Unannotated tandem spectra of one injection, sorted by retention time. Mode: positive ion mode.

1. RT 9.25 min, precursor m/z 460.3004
strong (>30%): 460.299
medium (5-30%): 177.107 333.184 437.236 457.793 458.292
weak (<5%): 133.083 144.073

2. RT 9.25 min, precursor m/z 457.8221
strong (>30%): 133.083 144.076 177.111 221.134 309.279 310.283 333.198 377.210 421.241 437.236

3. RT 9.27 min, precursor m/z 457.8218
strong (>30%): 133.084 144.074 177.108 221.136 289.166 309.280 333.184 393.199 437.236 443.297

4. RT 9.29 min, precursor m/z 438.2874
strong (>30%): 435.769 438.286
medium (5-30%): 177.114

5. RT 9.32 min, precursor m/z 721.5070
strong (>30%): 721.507

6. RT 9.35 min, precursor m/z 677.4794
strong (>30%): 677.481

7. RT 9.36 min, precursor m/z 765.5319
strong (>30%): 765.531

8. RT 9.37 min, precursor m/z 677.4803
strong (>30%): 677.480

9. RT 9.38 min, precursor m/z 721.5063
strong (>30%): 721.507
weak (<5%): 720.969

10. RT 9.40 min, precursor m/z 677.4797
strong (>30%): 677.480
weak (<5%): 677.392

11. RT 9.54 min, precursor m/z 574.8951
strong (>30%): 133.086 144.073 166.091 289.160 377.217

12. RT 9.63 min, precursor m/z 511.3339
strong (>30%): 511.334
medium (5-30%): 133.087 144.075 177.112

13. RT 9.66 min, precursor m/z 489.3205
strong (>30%): 489.321
medium (5-30%): 133.086 144.075 177.111 289.156 333.193 377.213 481.259 486.307

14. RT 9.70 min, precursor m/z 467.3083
strong (>30%): 467.307
medium (5-30%): 133.085 421.241 464.804 465.297

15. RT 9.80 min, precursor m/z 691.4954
strong (>30%): 691.497
weak (<5%): 144.074

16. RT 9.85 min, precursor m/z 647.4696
strong (>30%): 647.470
weak (<5%): 133.086

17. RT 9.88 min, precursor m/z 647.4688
strong (>30%): 647.469

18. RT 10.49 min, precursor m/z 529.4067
strong (>30%): 529.405
weak (<5%): 527.385

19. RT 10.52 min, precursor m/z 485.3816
strong (>30%): 485.381
weak (<5%): 367.355

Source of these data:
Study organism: Homo sapiens
Acquired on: maXis
Sample: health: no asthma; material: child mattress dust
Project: Mattress Dust
Accession: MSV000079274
